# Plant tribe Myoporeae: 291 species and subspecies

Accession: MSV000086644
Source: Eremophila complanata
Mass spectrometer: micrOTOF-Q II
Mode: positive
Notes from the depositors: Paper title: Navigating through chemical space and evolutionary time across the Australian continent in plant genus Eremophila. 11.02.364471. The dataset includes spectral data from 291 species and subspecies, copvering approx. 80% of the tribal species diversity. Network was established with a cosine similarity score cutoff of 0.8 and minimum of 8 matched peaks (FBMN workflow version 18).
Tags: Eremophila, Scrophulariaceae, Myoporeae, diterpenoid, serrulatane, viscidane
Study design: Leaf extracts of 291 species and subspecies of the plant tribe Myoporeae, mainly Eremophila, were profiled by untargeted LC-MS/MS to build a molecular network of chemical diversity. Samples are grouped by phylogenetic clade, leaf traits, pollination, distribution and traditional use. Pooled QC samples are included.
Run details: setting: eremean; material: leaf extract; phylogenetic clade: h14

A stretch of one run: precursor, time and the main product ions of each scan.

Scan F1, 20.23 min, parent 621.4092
[315.197, 100]
[333.202, 41]
[585.417, 29]
[221.078, 28]
[316.199, 28]
[567.404, 23]
[568.409, 19]
[586.424, 16]
[334.207, 15]
[567.485, 9]

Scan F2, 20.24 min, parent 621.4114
[315.196, 100]
[333.204, 36]
[221.079, 31]
[567.406, 24]
[585.416, 23]
[316.200, 22]
[586.419, 13]
[334.204, 13]
[203.070, 12]
[568.406, 8]

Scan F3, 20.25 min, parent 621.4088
[315.194, 100]
[333.203, 36]
[221.081, 25]
[585.401, 23]
[316.205, 18]
[567.400, 16]
[568.412, 10]
[586.402, 10]
[334.207, 8]
[203.071, 8]

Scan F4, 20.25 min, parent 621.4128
[315.196, 100]
[333.209, 32]
[567.406, 27]
[221.081, 26]
[585.406, 23]
[316.200, 22]
[586.423, 17]
[334.208, 11]
[568.399, 11]
[203.070, 11]

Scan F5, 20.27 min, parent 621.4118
[315.193, 100]
[333.208, 35]
[316.197, 25]
[221.084, 23]
[585.418, 20]
[203.068, 18]
[567.406, 16]
[568.412, 11]
[586.417, 7]
[222.084, 6]

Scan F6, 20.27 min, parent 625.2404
[565.321, 100]
[565.240, 75]
[316.198, 74]
[538.251, 68]
[275.189, 67]
[607.250, 63]
[607.409, 59]
[608.287, 59]
[608.384, 59]
[581.285, 57]

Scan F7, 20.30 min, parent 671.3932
[315.193, 100]
[635.388, 53]
[653.402, 33]
[316.200, 25]
[636.390, 21]
[654.411, 15]
[203.070, 10]
[259.147, 9]
[541.256, 7]
[617.383, 7]

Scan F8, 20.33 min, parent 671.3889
[315.196, 100]
[653.404, 57]
[635.389, 53]
[636.404, 30]
[316.197, 24]
[654.406, 22]
[259.132, 8]
[321.211, 6]
[203.072, 6]
[655.400, 6]

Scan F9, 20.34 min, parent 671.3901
[315.196, 100]
[653.402, 68]
[635.397, 62]
[654.406, 37]
[636.395, 31]
[316.196, 26]
[259.149, 9]
[321.205, 8]
[221.078, 8]
[655.416, 8]

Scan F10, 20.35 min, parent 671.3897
[315.196, 100]
[635.396, 52]
[653.399, 44]
[654.409, 24]
[636.392, 22]
[316.198, 22]
[655.394, 7]
[203.070, 7]
[321.203, 6]
[259.135, 6]

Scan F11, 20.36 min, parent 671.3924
[315.195, 100]
[653.406, 43]
[635.394, 41]
[316.199, 24]
[654.405, 20]
[636.400, 17]
[203.070, 8]
[321.200, 6]
[259.132, 5]
[347.183, 5]

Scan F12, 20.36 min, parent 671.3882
[315.195, 100]
[653.404, 67]
[635.397, 45]
[654.410, 30]
[636.401, 23]
[316.199, 18]
[203.074, 8]
[221.078, 7]
[259.127, 6]
[655.388, 6]

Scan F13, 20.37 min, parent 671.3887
[315.194, 100]
[635.391, 57]
[653.404, 48]
[654.401, 25]
[636.393, 22]
[316.197, 19]
[303.199, 7]
[203.072, 7]
[655.403, 7]
[221.076, 5]

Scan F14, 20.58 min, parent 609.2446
[591.264, 100]
[591.338, 47]
[261.153, 30]
[277.203, 27]
[452.232, 23]
[550.304, 22]
[573.426, 22]

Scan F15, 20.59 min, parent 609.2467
[591.267, 100]
[592.258, 38]
[559.238, 34]
[261.145, 26]
[592.344, 25]
[315.196, 24]
[593.339, 22]
[333.208, 21]
[593.265, 21]
[243.138, 20]

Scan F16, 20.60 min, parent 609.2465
[591.254, 100]
[591.311, 60]
[592.261, 54]
[531.243, 24]
[261.144, 24]
[315.186, 21]
[532.251, 17]
[593.336, 16]
[550.237, 16]
[259.129, 15]

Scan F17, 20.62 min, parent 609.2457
[591.260, 100]
[592.263, 34]
[315.193, 10]
[531.247, 9]
[261.146, 9]
[593.263, 9]
[559.232, 9]
[550.253, 8]
[243.143, 8]
[593.365, 8]

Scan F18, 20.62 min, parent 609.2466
[591.258, 100]
[592.258, 30]
[531.251, 14]
[559.230, 10]
[593.267, 8]
[550.260, 7]
[315.198, 5]
[577.252, 5]
[261.153, 5]

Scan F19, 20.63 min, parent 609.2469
[591.258, 100]
[592.263, 26]
[559.225, 14]
[531.232, 11]
[593.283, 7]
[549.246, 6]
[532.234, 5]

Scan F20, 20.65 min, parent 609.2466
[591.258, 100]
[592.262, 39]
[531.235, 11]
[559.234, 9]
[593.258, 7]
[549.244, 6]

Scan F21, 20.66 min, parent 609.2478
[591.263, 100]
[592.262, 36]
[559.229, 11]
[531.255, 8]
[593.257, 7]

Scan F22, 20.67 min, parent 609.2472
[591.255, 100]
[592.262, 35]
[559.231, 10]
[531.242, 10]
[593.263, 9]
[532.230, 5]

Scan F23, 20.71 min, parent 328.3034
[62.060, 100]
[71.086, 35]
[310.307, 30]
[311.297, 27]
[85.099, 24]
[95.086, 22]
[81.069, 21]
[109.102, 18]
[67.059, 11]
[97.102, 9]

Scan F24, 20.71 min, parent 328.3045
[62.060, 100]
[71.085, 46]
[85.101, 45]
[311.297, 38]
[95.086, 30]
[310.310, 25]
[67.055, 16]
[69.069, 14]
[83.083, 13]
[109.102, 13]

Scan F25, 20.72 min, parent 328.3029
[62.060, 100]
[85.100, 46]
[71.085, 39]
[311.296, 33]
[310.309, 33]
[95.084, 25]
[81.069, 17]
[83.086, 12]
[109.102, 9]
[312.294, 9]

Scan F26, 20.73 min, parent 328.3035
[62.060, 100]
[71.085, 41]
[85.102, 35]
[311.295, 29]
[310.311, 21]
[81.069, 18]
[95.084, 17]
[67.054, 12]
[97.100, 9]
[312.293, 9]

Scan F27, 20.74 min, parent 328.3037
[62.061, 100]
[71.085, 39]
[311.294, 29]
[95.086, 27]
[85.100, 26]
[310.310, 21]
[81.069, 14]
[97.103, 12]
[83.086, 10]
[109.102, 9]

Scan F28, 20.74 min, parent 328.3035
[62.060, 100]
[85.101, 38]
[71.086, 36]
[311.296, 31]
[310.309, 27]
[95.086, 17]
[81.069, 16]
[83.085, 16]
[109.102, 11]
[97.100, 9]

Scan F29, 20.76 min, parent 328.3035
[62.060, 100]
[71.085, 39]
[85.101, 31]
[311.295, 26]
[310.311, 24]
[95.085, 22]
[109.101, 12]
[81.071, 12]
[67.053, 9]
[97.101, 8]

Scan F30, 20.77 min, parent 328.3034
[62.060, 100]
[71.085, 39]
[85.101, 30]
[95.086, 28]
[310.311, 25]
[311.298, 25]
[109.102, 13]
[81.070, 10]
[97.101, 8]
[83.086, 8]
